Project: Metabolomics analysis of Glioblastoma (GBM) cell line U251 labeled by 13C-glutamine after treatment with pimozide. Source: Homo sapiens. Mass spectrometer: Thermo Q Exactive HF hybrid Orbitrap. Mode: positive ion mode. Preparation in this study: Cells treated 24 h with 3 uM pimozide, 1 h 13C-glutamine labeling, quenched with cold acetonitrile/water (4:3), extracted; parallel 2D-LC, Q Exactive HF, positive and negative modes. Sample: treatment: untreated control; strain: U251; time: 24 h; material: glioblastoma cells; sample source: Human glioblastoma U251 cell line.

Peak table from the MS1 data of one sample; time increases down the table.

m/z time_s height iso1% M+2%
239.164 978 1.7e5 - -
341.156 978 1.9e5 18 -
254.175 979 1.1e6 16 -
258.169 979 1.6e5 - -
144.174 980 2.9e5 - -
363.224 980 4.4e5 25 -
341.242 980 3.7e5 20 -
255.159 981 3.2e5 - -
273.169 981 2.0e5 - -
182.190 983 1.7e5 - -
97.065 983 5.4e5 6 -
232.154 984 6.2e5 12 -
230.154 984 2.0e5 25 -
343.135 985 1.8e5 - -
338.181 985 1.5e5 - -
320.206 986 2.7e5 20 -
144.138 986 1.9e5 - -
211.133 986 3.4e5 14 -
226.143 986 1.8e5 - -
323.146 987 2.6e5 15 -
318.190 987 6.9e5 18 -
256.154 987 1.1e6 15 -
223.132 988 2.0e5 - -
313.248 988 2.4e5 17 -
229.142 988 2.4e5 - -
218.138 990 1.6e5 - -
246.169 990 2.4e5 12 -
270.169 991 7.1e5 - -
113.096 991 3.6e5 - -
253.143 992 5.1e5 - -
313.161 993 2.9e5 19 -
209.117 993 2.3e5 14 -
141.091 994 2.0e5 - -
318.190 994 8.2e5 17 -
323.146 994 4.1e5 - -
352.246 994 1.5e5 - -
260.149 995 2.3e5 15 -
184.169 997 2.2e5 - -
166.159 997 1.6e5 - -
842.361 997 1.6e5 - -
268.131 997 2.9e5 - -
264.180 997 3.2e5 - -
200.164 997 3.3e5 11 -
184.206 998 3.4e5 13 -
222.146 998 1.7e5 - -
255.158 998 3.5e5 - -
841.944 998 1.0e6 - -
841.692 998 9.8e5 - -
842.027 998 6.6e5 - -
842.111 998 5.2e5 - -
113.059 998 3.1e5 - -
841.525 998 3.0e5 - -
842.279 998 2.9e5 - -
155.106 998 2.9e5 - -
269.136 998 2.6e5 12 -
777.257 998 2.2e5 - -
777.412 998 1.9e5 - -
841.776 998 9.5e5 - -
841.860 998 9.3e5 - -
247.153 998 6.1e5 12 -
304.157 998 3.7e5 19 -
777.180 998 3.2e5 - -
843.608 998 2.6e5 - -
777.025 998 2.4e5 - -
843.524 998 2.2e5 - -
843.775 998 1.9e5 - -
841.608 999 5.4e5 - -
843.692 999 2.4e5 - -
843.859 999 1.7e5 - -
776.948 999 2.1e5 - -
369.187 999 2.0e5 - -
777.102 999 3.0e5 - -
244.153 999 3.0e5 13 -
777.334 999 2.3e5 - -
842.194 999 3.4e5 - -
163.111 1000 6.8e5 12 -
245.126 1000 3.9e5 - -
281.136 1000 1.8e5 19 -
223.144 1000 2.2e5 14 -
283.151 1000 2.6e5 - -
371.046 1001 7.0e5 10 5
144.138 1001 9.5e5 9 -
311.182 1003 3.2e5 17 -
415.072 1003 2.2e5 12 -
214.107 1004 4.2e5 12 -
167.106 1005 3.2e5 - -
293.195 1005 8.1e5 17 -
310.222 1006 7.7e5 17 -
216.195 1006 3.0e5 14 -
238.177 1006 1.8e5 - -
384.295 1007 3.7e5 21 -
250.128 1007 1.9e5 - -
315.177 1007 1.6e5 - -
153.127 1007 1.6e5 - -
192.175 1009 1.9e5 17 -
241.143 1010 2.4e5 - -
228.159 1010 8.9e5 14 -
211.132 1011 7.4e5 12 -
193.122 1011 3.5e5 9 -
284.148 1012 2.5e5 - -
